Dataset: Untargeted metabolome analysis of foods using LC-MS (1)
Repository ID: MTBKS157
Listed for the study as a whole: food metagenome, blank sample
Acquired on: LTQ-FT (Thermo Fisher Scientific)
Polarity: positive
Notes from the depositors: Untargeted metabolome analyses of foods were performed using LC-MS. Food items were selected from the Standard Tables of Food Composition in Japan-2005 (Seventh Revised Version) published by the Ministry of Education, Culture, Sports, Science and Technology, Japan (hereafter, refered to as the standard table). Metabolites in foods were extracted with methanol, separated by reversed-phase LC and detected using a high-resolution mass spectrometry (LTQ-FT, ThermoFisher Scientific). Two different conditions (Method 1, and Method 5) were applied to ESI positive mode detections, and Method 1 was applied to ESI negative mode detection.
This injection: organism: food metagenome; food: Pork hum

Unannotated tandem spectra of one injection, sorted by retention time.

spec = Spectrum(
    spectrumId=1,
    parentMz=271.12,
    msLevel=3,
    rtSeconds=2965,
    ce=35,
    masses=np.array([121.00, 121.88, 144.98, 149.01, 149.96, 153.04, 154.03, 159.01, 197.95, 215.12, 216.15, 225.08, 226.22, 243.04, 244.10, 253.11, 254.12, 271.23]),
    heights=np.array([73, 59, 90, 635, 112, 377, 116, 85, 94, 999, 842, 106, 170, 340, 448, 254, 302, 149])
)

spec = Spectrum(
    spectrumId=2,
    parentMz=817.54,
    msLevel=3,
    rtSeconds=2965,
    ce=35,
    masses=np.array([347.30, 357.34, 478.54, 511.30, 550.09, 567.20, 584.49, 589.39, 607.51, 652.47, 675.41, 685.29, 704.52, 772.62, 782.40, 789.57, 799.41, 800.45]),
    heights=np.array([56, 76, 66, 58, 107, 222, 101, 289, 987, 54, 157, 87, 494, 109, 140, 663, 999, 644])
)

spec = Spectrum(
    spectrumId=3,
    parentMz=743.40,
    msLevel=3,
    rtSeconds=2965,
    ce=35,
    masses=np.array([324.29, 402.21, 406.99, 409.03, 420.20, 434.41, 435.27, 452.28, 469.64, 494.42, 515.49, 521.26, 522.39, 533.14, 539.44, 707.56, 725.41, 726.37]),
    heights=np.array([230, 290, 178, 160, 460, 174, 220, 999, 156, 247, 268, 348, 320, 306, 793, 226, 879, 227])
)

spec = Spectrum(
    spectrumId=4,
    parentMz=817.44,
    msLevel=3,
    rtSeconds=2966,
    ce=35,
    masses=np.array([339.98, 347.27, 367.32, 442.99, 494.37, 567.62, 579.26, 589.24, 590.40, 607.46, 676.61, 702.65, 704.35, 771.57, 782.47, 789.53, 799.50, 800.58]),
    heights=np.array([97, 104, 98, 113, 95, 201, 116, 380, 172, 798, 101, 92, 722, 152, 197, 807, 999, 783])
)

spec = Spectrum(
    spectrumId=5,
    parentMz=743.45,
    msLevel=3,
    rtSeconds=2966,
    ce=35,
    masses=np.array([375.71, 381.33, 384.64, 402.27, 408.52, 411.32, 420.22, 452.35, 482.39, 494.41, 521.40, 539.32, 579.25, 612.64, 679.38, 707.41, 725.46, 726.43]),
    heights=np.array([145, 117, 203, 228, 102, 142, 258, 550, 130, 106, 552, 999, 198, 175, 160, 121, 924, 136])
)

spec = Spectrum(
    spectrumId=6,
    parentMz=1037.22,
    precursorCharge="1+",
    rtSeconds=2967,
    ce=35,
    masses=np.array([476.74, 594.55, 608.19, 676.48, 720.27, 787.14, 800.86, 804.26, 826.69, 828.42, 909.28, 925.35, 942.08, 1006.96, 1008.59, 1009.71, 1019.38]),
    heights=np.array([110, 269, 90, 85, 236, 117, 371, 214, 388, 221, 489, 143, 115, 132, 999, 347, 102])
)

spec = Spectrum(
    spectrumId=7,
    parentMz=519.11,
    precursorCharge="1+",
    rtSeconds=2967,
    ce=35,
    masses=np.array([271.09, 272.10, 273.06, 432.93, 434.27, 435.10, 508.80]),
    heights=np.array([955, 910, 999, 40, 92, 210, 46])
)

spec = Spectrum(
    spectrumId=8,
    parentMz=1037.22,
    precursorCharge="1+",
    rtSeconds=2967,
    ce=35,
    masses=np.array([295.76, 431.06, 449.24, 562.21, 626.56, 668.36, 810.12, 888.66, 905.38, 906.21, 925.58, 989.75, 992.46, 1001.07, 1008.85, 1009.71, 1010.78, 1019.51]),
    heights=np.array([228, 203, 244, 360, 359, 244, 878, 876, 162, 92, 252, 444, 162, 692, 999, 581, 387, 814])
)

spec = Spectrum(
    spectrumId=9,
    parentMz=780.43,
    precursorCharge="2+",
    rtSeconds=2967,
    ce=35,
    masses=np.array([402.25, 420.28, 570.96, 607.32, 634.94, 669.44, 678.45, 743.44, 762.48, 763.10, 799.41, 817.47, 953.55, 1027.71, 1122.59, 1140.66, 1250.65, 1268.69]),
    heights=np.array([59, 77, 56, 114, 193, 170, 619, 999, 164, 145, 399, 745, 92, 157, 129, 382, 115, 233])
)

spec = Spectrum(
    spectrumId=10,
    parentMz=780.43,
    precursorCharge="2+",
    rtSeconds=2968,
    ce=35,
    masses=np.array([607.40, 635.22, 669.61, 678.72, 743.46, 744.46, 762.76, 799.42, 800.56, 817.50, 818.52, 954.52, 1027.61, 1140.69, 1141.80, 1250.72, 1268.72, 1269.74]),
    heights=np.array([171, 169, 125, 637, 999, 230, 300, 333, 128, 844, 226, 101, 161, 321, 153, 161, 288, 180])
)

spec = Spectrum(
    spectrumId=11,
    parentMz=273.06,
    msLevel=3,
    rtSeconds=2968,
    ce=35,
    masses=np.array([149.01, 150.97, 153.10, 153.99, 155.03, 157.01, 159.04, 189.20, 198.99, 215.12, 216.93, 225.19, 227.22, 231.31, 243.09, 245.10, 255.19, 273.22]),
    heights=np.array([251, 160, 143, 163, 221, 46, 48, 46, 93, 332, 999, 79, 57, 30, 57, 564, 236, 78])
)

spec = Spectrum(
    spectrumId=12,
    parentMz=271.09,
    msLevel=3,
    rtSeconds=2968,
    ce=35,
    masses=np.array([148.95, 149.93, 153.02, 158.93, 187.04, 196.85, 199.07, 203.06, 215.08, 216.13, 224.54, 225.16, 226.01, 229.18, 243.06, 244.07, 253.05, 254.23]),
    heights=np.array([497, 151, 468, 159, 67, 124, 62, 81, 999, 313, 74, 74, 149, 92, 540, 73, 171, 153])
)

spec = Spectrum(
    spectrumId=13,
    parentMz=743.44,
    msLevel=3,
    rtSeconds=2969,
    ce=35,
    masses=np.array([262.99, 298.19, 352.87, 385.30, 409.20, 420.22, 435.38, 452.34, 503.51, 521.35, 522.40, 533.55, 539.33, 566.40, 646.58, 707.43, 725.55, 726.85]),
    heights=np.array([94, 258, 84, 85, 130, 212, 96, 130, 149, 659, 87, 238, 643, 129, 193, 240, 999, 309])
)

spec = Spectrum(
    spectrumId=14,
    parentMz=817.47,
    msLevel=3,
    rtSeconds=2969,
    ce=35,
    masses=np.array([272.74, 437.22, 448.08, 478.09, 494.53, 522.34, 579.22, 589.48, 607.34, 675.40, 685.43, 704.35, 739.51, 772.53, 782.60, 789.61, 799.66, 800.63]),
    heights=np.array([67, 78, 66, 113, 89, 58, 68, 290, 996, 71, 209, 230, 61, 148, 84, 737, 872, 999])
)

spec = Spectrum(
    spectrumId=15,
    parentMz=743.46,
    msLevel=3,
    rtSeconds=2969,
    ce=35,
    masses=np.array([263.20, 341.44, 402.31, 409.17, 424.53, 434.32, 435.29, 452.41, 494.37, 503.33, 515.24, 521.45, 539.33, 646.56, 663.67, 707.45, 708.40, 725.52]),
    heights=np.array([139, 105, 321, 217, 107, 186, 112, 999, 123, 143, 223, 528, 711, 196, 122, 143, 216, 683])
)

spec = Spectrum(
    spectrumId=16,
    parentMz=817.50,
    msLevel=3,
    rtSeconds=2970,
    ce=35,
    masses=np.array([347.05, 432.29, 458.47, 470.80, 476.42, 478.35, 567.35, 589.62, 590.63, 607.55, 671.39, 704.66, 720.53, 771.76, 781.69, 789.55, 799.39, 800.59]),
    heights=np.array([40, 82, 72, 59, 75, 311, 128, 133, 96, 799, 69, 450, 42, 51, 44, 549, 334, 999])
)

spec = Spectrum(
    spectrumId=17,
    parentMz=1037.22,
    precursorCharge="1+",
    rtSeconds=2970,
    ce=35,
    masses=np.array([418.20, 597.63, 710.50, 739.95, 755.23, 775.47, 789.62, 876.36, 888.58, 891.32, 906.50, 907.30, 938.15, 960.76, 964.78, 1002.15, 1010.60, 1017.95]),
    heights=np.array([573, 999, 360, 304, 871, 215, 460, 347, 591, 222, 786, 367, 703, 479, 357, 641, 393, 576])
)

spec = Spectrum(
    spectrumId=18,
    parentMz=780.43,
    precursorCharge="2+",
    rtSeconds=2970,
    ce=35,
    masses=np.array([292.14, 607.39, 635.05, 669.65, 678.63, 743.41, 744.44, 762.58, 799.46, 800.48, 817.45, 818.59, 953.58, 1027.64, 1140.62, 1141.72, 1250.68, 1268.71]),
    heights=np.array([130, 142, 200, 238, 609, 937, 218, 329, 399, 122, 999, 181, 118, 182, 434, 146, 131, 373])
)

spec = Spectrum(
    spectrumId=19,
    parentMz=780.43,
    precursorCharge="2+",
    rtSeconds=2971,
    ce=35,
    masses=np.array([570.99, 607.51, 635.03, 669.54, 678.48, 743.45, 744.36, 762.69, 799.52, 817.46, 953.66, 1009.63, 1027.63, 1122.71, 1140.51, 1250.73, 1268.59, 1269.61]),
    heights=np.array([62, 205, 257, 223, 489, 999, 73, 307, 320, 753, 124, 80, 161, 108, 297, 123, 308, 93])
)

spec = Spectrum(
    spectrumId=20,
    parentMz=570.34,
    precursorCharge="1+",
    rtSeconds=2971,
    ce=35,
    masses=np.array([184.05, 412.24, 434.40, 452.31, 516.33, 534.43, 552.38]),
    heights=np.array([79, 81, 65, 580, 73, 505, 999])
)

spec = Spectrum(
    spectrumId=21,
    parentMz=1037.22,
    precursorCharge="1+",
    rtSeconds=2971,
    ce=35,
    masses=np.array([491.47, 647.45, 652.37, 763.97, 776.86, 808.42, 811.81, 819.82, 828.73, 853.85, 861.87, 871.68, 889.68, 907.64, 944.04, 951.66, 1020.10, 1024.19]),
    heights=np.array([243, 328, 188, 438, 358, 301, 428, 820, 250, 104, 69, 185, 641, 999, 995, 395, 451, 323])
)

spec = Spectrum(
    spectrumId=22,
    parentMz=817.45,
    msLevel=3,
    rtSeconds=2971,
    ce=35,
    masses=np.array([504.44, 544.14, 561.35, 567.37, 579.84, 589.52, 607.36, 676.31, 686.64, 688.62, 704.57, 748.20, 772.54, 782.63, 783.49, 789.58, 799.72, 800.59]),
    heights=np.array([75, 75, 216, 356, 79, 348, 696, 75, 179, 102, 277, 79, 236, 85, 190, 999, 575, 808])
)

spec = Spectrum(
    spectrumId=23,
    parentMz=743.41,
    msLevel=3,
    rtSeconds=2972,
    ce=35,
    masses=np.array([235.20, 274.17, 298.17, 402.17, 403.22, 409.14, 414.61, 420.27, 434.37, 452.28, 516.42, 521.42, 533.61, 539.24, 652.54, 707.31, 725.56, 726.72]),
    heights=np.array([119, 227, 128, 308, 117, 125, 133, 171, 258, 999, 165, 508, 133, 418, 144, 144, 880, 280])
)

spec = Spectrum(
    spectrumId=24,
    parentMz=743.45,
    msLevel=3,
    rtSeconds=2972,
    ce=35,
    masses=np.array([348.03, 378.80, 380.94, 393.38, 403.47, 404.69, 406.53, 407.31, 409.05, 420.18, 424.55, 430.09, 452.12, 454.16, 521.39, 539.55, 679.73, 725.60]),
    heights=np.array([135, 139, 454, 239, 388, 167, 133, 228, 899, 272, 273, 101, 621, 118, 484, 256, 375, 999])
)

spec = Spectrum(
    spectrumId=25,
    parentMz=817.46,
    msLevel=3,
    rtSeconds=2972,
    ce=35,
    masses=np.array([340.40, 454.29, 478.24, 494.07, 549.86, 562.55, 567.44, 589.52, 590.45, 607.37, 675.73, 686.61, 704.44, 713.64, 782.72, 789.51, 799.55, 800.60]),
    heights=np.array([128, 113, 176, 102, 81, 114, 123, 160, 182, 195, 137, 104, 189, 89, 158, 455, 999, 671])
)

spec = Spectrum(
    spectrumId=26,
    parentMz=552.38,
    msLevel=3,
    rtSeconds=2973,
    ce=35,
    masses=np.array([184.04, 412.41, 452.40, 534.46]),
    heights=np.array([63, 60, 128, 999])
)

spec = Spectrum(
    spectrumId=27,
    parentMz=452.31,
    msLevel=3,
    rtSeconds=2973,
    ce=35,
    masses=np.array([184.03, 434.29]),
    heights=np.array([299, 999])
)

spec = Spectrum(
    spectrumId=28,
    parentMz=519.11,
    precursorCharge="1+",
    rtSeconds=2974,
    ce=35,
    masses=np.array([271.09, 433.06]),
    heights=np.array([999, 118])
)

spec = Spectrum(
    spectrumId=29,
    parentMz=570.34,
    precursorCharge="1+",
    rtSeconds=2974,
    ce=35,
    masses=np.array([184.07, 412.31, 434.39, 452.37, 516.43, 534.37, 552.40]),
    heights=np.array([69, 32, 37, 640, 57, 443, 999])
)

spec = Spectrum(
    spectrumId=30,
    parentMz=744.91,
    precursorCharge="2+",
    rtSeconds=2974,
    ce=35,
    masses=np.array([527.01, 528.92, 686.36, 713.48, 726.45, 730.92, 733.25, 736.11, 803.46, 806.92, 851.08, 929.58, 938.57, 939.81, 1001.24, 1017.75, 1041.61, 1260.65]),
    heights=np.array([227, 145, 207, 410, 999, 286, 457, 181, 537, 147, 178, 162, 254, 501, 165, 165, 259, 781])
)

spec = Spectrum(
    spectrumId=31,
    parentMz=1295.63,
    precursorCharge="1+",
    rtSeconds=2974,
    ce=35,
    masses=np.array([833.09, 867.40, 905.60, 937.99, 990.61, 1064.95, 1129.45, 1173.79, 1176.31, 1208.31, 1210.62, 1225.75, 1230.40, 1246.05, 1246.80, 1264.60, 1271.28, 1290.82]),
    heights=np.array([300, 384, 265, 583, 421, 266, 911, 259, 247, 999, 259, 385, 364, 618, 534, 333, 604, 294])
)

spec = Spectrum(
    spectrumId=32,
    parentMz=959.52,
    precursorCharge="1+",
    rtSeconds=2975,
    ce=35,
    masses=np.array([307.84, 333.20, 389.37, 392.51, 478.02, 488.39, 609.13, 781.31, 817.50, 855.37, 869.06, 884.57, 894.57, 908.99, 910.83, 915.52, 928.82, 941.82]),
    heights=np.array([192, 159, 200, 114, 242, 122, 114, 248, 355, 252, 255, 382, 123, 999, 894, 193, 137, 123])
)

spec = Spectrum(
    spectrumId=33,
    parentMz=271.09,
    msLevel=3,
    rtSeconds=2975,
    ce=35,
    masses=np.array([120.90, 144.94, 149.00, 152.97, 159.05, 186.92, 197.16, 203.16, 215.12, 225.14, 226.92, 229.08, 243.16, 253.04, 271.21]),
    heights=np.array([34, 51, 372, 369, 77, 66, 36, 41, 999, 198, 39, 53, 389, 221, 56])
)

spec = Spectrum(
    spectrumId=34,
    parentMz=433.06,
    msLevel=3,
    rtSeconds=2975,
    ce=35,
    masses=np.array([271.14]),
    heights=np.array([999])
)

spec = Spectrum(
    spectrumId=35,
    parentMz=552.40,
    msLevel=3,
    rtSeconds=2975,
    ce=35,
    masses=np.array([184.05, 351.32, 452.38, 534.54]),
    heights=np.array([73, 37, 143, 999])
)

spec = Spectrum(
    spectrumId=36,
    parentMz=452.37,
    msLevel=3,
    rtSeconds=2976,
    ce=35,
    masses=np.array([183.90, 434.31]),
    heights=np.array([224, 999])
)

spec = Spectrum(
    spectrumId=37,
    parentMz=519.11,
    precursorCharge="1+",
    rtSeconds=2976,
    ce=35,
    masses=np.array([271.08, 433.07]),
    heights=np.array([999, 113])
)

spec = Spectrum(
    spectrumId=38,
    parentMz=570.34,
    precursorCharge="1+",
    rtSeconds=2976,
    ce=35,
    masses=np.array([184.10, 412.40, 434.41, 452.31, 516.47, 534.37, 551.87, 552.49]),
    heights=np.array([35, 35, 69, 718, 70, 478, 33, 999])
)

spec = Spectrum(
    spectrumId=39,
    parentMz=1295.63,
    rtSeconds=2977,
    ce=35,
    masses=np.array([624.07, 1007.17, 1074.25, 1092.96, 1107.49, 1177.14, 1203.54, 1221.87, 1224.86, 1226.01, 1229.42, 1231.19, 1236.67, 1239.58, 1240.42, 1246.22, 1252.60, 1278.54]),
    heights=np.array([123, 248, 284, 164, 239, 176, 120, 262, 754, 188, 155, 426, 131, 860, 243, 999, 261, 217])
)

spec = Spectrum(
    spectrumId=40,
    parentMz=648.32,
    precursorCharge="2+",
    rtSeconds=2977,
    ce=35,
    masses=np.array([265.26, 448.25, 520.20, 533.25, 534.55, 544.22, 560.23, 629.45, 630.87, 689.29, 751.61, 771.22, 780.49, 782.98, 866.33, 872.36, 875.28, 1247.44]),
    heights=np.array([289, 273, 335, 490, 239, 833, 388, 334, 282, 727, 776, 999, 546, 482, 397, 583, 356, 301])
)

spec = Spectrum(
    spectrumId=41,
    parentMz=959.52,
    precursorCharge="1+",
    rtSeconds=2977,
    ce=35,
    masses=np.array([274.87, 406.40, 452.84, 489.42, 534.40, 536.26, 715.32, 719.98, 778.44, 853.00, 872.63, 893.39, 894.73, 915.64, 931.80, 941.63, 942.41, 943.06]),
    heights=np.array([147, 559, 157, 147, 364, 306, 999, 362, 234, 138, 123, 932, 924, 285, 345, 386, 194, 230])
)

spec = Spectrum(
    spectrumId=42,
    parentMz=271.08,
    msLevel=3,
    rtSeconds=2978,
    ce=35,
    masses=np.array([145.02, 149.01, 152.98, 159.03, 187.08, 197.07, 215.10, 225.09, 243.04, 253.14, 271.19]),
    heights=np.array([39, 323, 480, 63, 105, 34, 999, 99, 391, 270, 62])
)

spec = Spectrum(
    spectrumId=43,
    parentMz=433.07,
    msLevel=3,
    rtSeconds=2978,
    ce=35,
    masses=np.array([271.15]),
    heights=np.array([999])
)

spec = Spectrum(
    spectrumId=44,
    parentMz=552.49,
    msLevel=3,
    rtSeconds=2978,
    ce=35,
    masses=np.array([184.15, 452.28, 534.46]),
    heights=np.array([67, 195, 999])
)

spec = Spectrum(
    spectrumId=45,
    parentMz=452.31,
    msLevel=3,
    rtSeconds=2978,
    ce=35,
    masses=np.array([183.99, 434.35]),
    heights=np.array([401, 999])
)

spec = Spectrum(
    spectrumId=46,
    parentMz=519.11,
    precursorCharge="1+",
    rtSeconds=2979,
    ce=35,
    masses=np.array([271.09, 433.12]),
    heights=np.array([999, 96])
)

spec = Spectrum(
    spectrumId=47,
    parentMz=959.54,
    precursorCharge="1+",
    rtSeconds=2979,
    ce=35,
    masses=np.array([510.01, 584.46, 598.46, 677.31, 740.34, 741.46, 778.25, 800.26, 846.91, 855.58, 861.34, 888.24, 890.34, 926.10, 934.59, 938.70, 941.36, 950.81]),
    heights=np.array([198, 278, 171, 213, 670, 156, 207, 252, 497, 396, 346, 712, 196, 492, 999, 488, 186, 158])
)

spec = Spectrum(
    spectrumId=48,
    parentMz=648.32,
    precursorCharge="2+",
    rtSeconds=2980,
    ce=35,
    masses=np.array([371.21, 410.35, 552.52, 578.85, 615.32, 621.04, 626.59, 627.57, 629.90, 630.51, 639.39, 659.97, 669.54, 788.34, 827.28, 905.91, 994.70, 1024.90]),
    heights=np.array([291, 373, 218, 385, 349, 256, 307, 248, 551, 257, 999, 393, 246, 241, 490, 404, 267, 235])
)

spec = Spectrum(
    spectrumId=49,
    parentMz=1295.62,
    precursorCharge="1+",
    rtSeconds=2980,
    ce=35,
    masses=np.array([645.20, 906.02, 974.37, 1075.48, 1076.30, 1192.99, 1208.32, 1224.62, 1225.82, 1230.61, 1238.01, 1239.64, 1242.99, 1246.02, 1262.80, 1265.25, 1273.23, 1277.29]),
    heights=np.array([239, 625, 191, 183, 259, 272, 244, 193, 533, 572, 334, 900, 182, 732, 267, 999, 510, 567])
)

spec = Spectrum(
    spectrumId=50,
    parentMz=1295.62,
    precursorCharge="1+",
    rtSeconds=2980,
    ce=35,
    masses=np.array([646.21, 805.52, 898.12, 973.72, 1064.83, 1075.23, 1147.12, 1179.82, 1180.59, 1183.12, 1189.94, 1209.27, 1216.27, 1238.09, 1254.59, 1268.02, 1268.77, 1282.34]),
    heights=np.array([223, 180, 286, 186, 190, 434, 483, 458, 173, 337, 424, 999, 159, 788, 201, 187, 187, 338])
)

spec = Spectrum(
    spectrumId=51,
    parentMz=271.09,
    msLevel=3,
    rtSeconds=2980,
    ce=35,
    masses=np.array([145.02, 148.86, 152.99, 159.03, 187.00, 197.06, 203.07, 215.10, 225.18, 229.07, 243.07, 253.05, 271.10]),
    heights=np.array([96, 392, 403, 196, 126, 42, 41, 999, 125, 62, 563, 136, 103])
)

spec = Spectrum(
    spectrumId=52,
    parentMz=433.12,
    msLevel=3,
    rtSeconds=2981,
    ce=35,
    masses=np.array([271.04]),
    heights=np.array([999])
)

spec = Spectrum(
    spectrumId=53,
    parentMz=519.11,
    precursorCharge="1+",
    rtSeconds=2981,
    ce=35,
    masses=np.array([271.08, 272.14, 433.07, 434.10]),
    heights=np.array([999, 345, 128, 47])
)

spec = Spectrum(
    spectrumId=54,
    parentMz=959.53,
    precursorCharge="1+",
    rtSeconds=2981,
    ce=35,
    masses=np.array([494.07, 661.04, 703.90, 715.39, 747.14, 763.44, 807.96, 809.50, 855.60, 866.76, 893.31, 896.61, 907.37, 932.18, 941.35, 945.12, 946.94, 947.95]),
    heights=np.array([179, 344, 482, 232, 588, 318, 625, 671, 873, 401, 999, 237, 645, 709, 466, 368, 397, 857])
)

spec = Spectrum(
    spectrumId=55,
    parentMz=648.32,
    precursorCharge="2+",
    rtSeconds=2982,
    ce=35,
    masses=np.array([289.66, 330.21, 456.18, 486.31, 546.15, 577.64, 588.53, 608.13, 612.76, 623.49, 631.27, 673.43, 735.67, 789.28, 806.26, 821.22, 852.38, 897.65]),
    heights=np.array([283, 366, 339, 208, 519, 487, 248, 353, 216, 474, 240, 738, 200, 679, 196, 999, 265, 267])
)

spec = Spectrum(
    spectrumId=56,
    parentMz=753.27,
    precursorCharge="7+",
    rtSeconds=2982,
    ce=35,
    masses=np.array([1901.45, 1919.82, 1925.08, 1943.06, 1948.79, 1953.18, 1955.83, 1959.61, 1964.96, 1977.24, 1981.12, 1982.64, 1986.91, 1987.72, 1993.87, 1995.46, 1996.47, 1998.76]),
    heights=np.array([120, 999, 110, 257, 69, 66, 98, 126, 53, 41, 62, 67, 76, 217, 83, 393, 192, 43])
)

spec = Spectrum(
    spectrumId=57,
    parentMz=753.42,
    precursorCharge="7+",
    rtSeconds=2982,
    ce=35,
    masses=np.array([767.31, 800.18, 821.39, 853.63, 933.99, 959.09, 1035.48, 1907.93, 1914.94, 1932.31, 1938.25, 1952.03, 1979.45, 1983.10, 1985.08, 1988.84, 1997.39, 1998.91]),
    heights=np.array([168, 290, 525, 164, 831, 274, 161, 206, 168, 345, 437, 368, 176, 215, 704, 602, 476, 999])
)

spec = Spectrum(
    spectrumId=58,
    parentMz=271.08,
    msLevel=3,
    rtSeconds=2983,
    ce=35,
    masses=np.array([144.94, 145.92, 148.92, 149.96, 152.96, 154.03, 158.99, 197.10, 215.06, 216.07, 224.99, 226.00, 229.10, 243.02, 244.13, 253.13, 254.02, 271.23]),
    heights=np.array([54, 40, 368, 52, 410, 70, 71, 54, 999, 264, 160, 57, 51, 411, 91, 294, 77, 94])
)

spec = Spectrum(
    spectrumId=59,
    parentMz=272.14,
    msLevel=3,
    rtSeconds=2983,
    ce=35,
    masses=np.array([145.00, 145.96, 149.02, 150.03, 152.99, 153.91, 159.87, 204.11, 215.23, 216.06, 225.88, 227.19, 229.21, 230.22, 243.19, 244.15, 254.13, 272.11]),
    heights=np.array([69, 125, 161, 268, 324, 149, 34, 45, 218, 999, 113, 39, 58, 70, 42, 410, 500, 58])
)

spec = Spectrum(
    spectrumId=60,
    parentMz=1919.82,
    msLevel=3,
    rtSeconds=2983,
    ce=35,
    masses=np.array([1753.30, 1766.34, 1770.40, 1781.62, 1794.66, 1822.20, 1823.03, 1849.65, 1873.27, 1874.36, 1876.15, 1880.07, 1881.60, 1898.02, 1902.09, 1903.02, 1909.51, 1912.37]),
    heights=np.array([250, 371, 197, 471, 294, 230, 828, 999, 211, 393, 874, 443, 385, 895, 246, 852, 553, 607])
)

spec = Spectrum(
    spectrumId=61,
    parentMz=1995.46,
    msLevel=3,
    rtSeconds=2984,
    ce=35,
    masses=np.array([1830.73, 1921.30, 1925.62, 1935.12, 1938.96, 1943.83, 1947.58, 1953.19, 1972.24, 1973.88, 1974.70, 1980.18, 1982.84, 1993.43]),
    heights=np.array([83, 33, 60, 100, 57, 70, 217, 33, 48, 124, 999, 66, 356, 173])
)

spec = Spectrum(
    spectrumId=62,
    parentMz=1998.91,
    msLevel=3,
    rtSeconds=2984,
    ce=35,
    masses=np.array([1856.77, 1908.27, 1910.52, 1923.76, 1928.27, 1939.77, 1948.21, 1956.24, 1960.68, 1967.69, 1969.51, 1971.16, 1972.77, 1974.37, 1976.88, 1984.69, 1991.15, 1998.81]),
    heights=np.array([372, 344, 960, 462, 333, 448, 236, 271, 483, 501, 535, 227, 298, 272, 333, 999, 659, 203])
)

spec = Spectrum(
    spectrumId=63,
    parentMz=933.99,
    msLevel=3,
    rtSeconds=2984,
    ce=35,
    masses=np.array([472.22, 652.32, 701.02, 709.01, 753.75, 821.78, 823.35, 838.05, 838.69, 842.59, 856.14]),
    heights=np.array([306, 140, 401, 513, 95, 329, 217, 76, 156, 374, 999])
)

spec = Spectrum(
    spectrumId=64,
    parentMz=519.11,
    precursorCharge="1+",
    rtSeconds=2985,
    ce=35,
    masses=np.array([271.12, 272.08, 433.03]),
    heights=np.array([999, 130, 101])
)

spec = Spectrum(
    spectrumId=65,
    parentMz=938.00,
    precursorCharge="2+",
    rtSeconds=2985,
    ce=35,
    masses=np.array([728.39, 743.43, 744.43, 783.79, 792.46, 793.13, 809.59, 827.00, 835.96, 836.60, 920.43, 922.57, 1132.63, 1133.59, 1342.79, 1455.85, 1456.86, 1583.95]),
    heights=np.array([99, 534, 265, 189, 258, 189, 89, 76, 326, 284, 162, 194, 999, 352, 172, 290, 169, 116])
)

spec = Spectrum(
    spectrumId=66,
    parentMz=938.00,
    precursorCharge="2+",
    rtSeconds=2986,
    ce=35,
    masses=np.array([672.14, 728.42, 743.40, 783.66, 792.51, 809.37, 818.40, 827.09, 836.04, 920.31, 922.54, 942.11, 1132.64, 1203.65, 1342.81, 1455.84, 1583.91, 1862.49]),
    heights=np.array([51, 82, 562, 59, 206, 91, 55, 107, 475, 108, 261, 49, 999, 51, 240, 312, 75, 330])
)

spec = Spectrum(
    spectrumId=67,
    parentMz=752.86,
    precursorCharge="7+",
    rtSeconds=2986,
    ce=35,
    masses=np.array([818.30, 821.18, 844.31, 887.08, 934.16, 1035.49, 1904.41, 1911.67, 1916.89, 1943.48, 1951.42, 1954.24, 1961.62, 1965.35, 1977.29, 1980.86, 1983.45, 1991.92]),
    heights=np.array([394, 695, 325, 321, 556, 277, 301, 999, 404, 294, 795, 469, 304, 369, 285, 510, 799, 683])
)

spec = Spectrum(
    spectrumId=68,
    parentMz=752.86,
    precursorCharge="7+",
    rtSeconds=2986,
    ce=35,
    masses=np.array([767.57, 800.27, 821.29, 846.47, 934.25, 1904.77, 1907.21, 1923.40, 1943.13, 1954.18, 1969.48, 1973.67, 1982.06, 1985.15, 1993.32, 1995.44, 1997.60, 1998.98]),
    heights=np.array([403, 183, 173, 163, 406, 197, 154, 165, 162, 157, 328, 445, 699, 210, 291, 151, 273, 999])
)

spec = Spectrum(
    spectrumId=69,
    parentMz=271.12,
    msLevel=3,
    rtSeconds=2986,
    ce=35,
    masses=np.array([121.04, 145.06, 149.00, 153.00, 153.98, 158.96, 186.89, 187.93, 215.02, 216.16, 225.06, 225.92, 229.12, 243.14, 244.07, 253.14, 253.95, 271.13]),
    heights=np.array([45, 103, 343, 366, 81, 62, 41, 43, 999, 225, 184, 59, 63, 399, 89, 241, 56, 79])
)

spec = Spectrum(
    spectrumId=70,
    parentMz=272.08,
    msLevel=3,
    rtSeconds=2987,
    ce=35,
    masses=np.array([110.13, 145.91, 148.94, 150.05, 153.10, 153.87, 159.96, 214.92, 216.02, 226.18, 229.95, 244.11, 254.13, 272.06]),
    heights=np.array([34, 109, 89, 145, 107, 140, 80, 146, 999, 92, 119, 449, 294, 100])
)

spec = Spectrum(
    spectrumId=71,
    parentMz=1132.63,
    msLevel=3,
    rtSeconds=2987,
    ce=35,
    masses=np.array([623.45, 637.56, 688.43, 706.48, 781.46, 804.37, 821.47, 894.43, 904.33, 916.72, 921.90, 922.61, 1017.51, 1019.59, 1087.75, 1104.66, 1114.47, 1115.61]),
    heights=np.array([180, 346, 299, 281, 415, 199, 217, 536, 189, 188, 371, 999, 257, 783, 303, 866, 699, 589])
)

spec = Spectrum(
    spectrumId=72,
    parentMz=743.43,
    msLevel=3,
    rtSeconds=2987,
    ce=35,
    masses=np.array([215.05, 402.06, 409.04, 420.11, 434.80, 452.32, 469.68, 493.48, 511.39, 521.43, 533.42, 539.26, 552.28, 578.89, 697.79, 707.67, 725.13, 725.73]),
    heights=np.array([148, 125, 365, 201, 193, 779, 157, 201, 137, 999, 181, 763, 115, 127, 203, 121, 433, 886])
)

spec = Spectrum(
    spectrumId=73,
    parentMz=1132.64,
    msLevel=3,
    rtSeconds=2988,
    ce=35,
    masses=np.array([589.61, 688.38, 706.38, 740.49, 809.47, 882.44, 894.68, 904.37, 905.73, 916.53, 922.53, 991.47, 1002.66, 1019.54, 1087.27, 1104.70, 1114.63, 1115.62]),
    heights=np.array([128, 180, 273, 128, 215, 361, 179, 278, 188, 342, 999, 125, 156, 782, 145, 435, 828, 260])
)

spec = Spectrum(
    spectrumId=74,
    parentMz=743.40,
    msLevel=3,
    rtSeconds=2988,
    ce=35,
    masses=np.array([211.32, 242.16, 292.28, 329.20, 339.09, 380.98, 383.48, 402.15, 420.36, 424.30, 434.42, 452.39, 504.65, 521.44, 522.40, 533.46, 539.33, 725.40]),
    heights=np.array([136, 82, 87, 82, 82, 197, 143, 83, 122, 134, 108, 999, 91, 356, 133, 598, 286, 398])
)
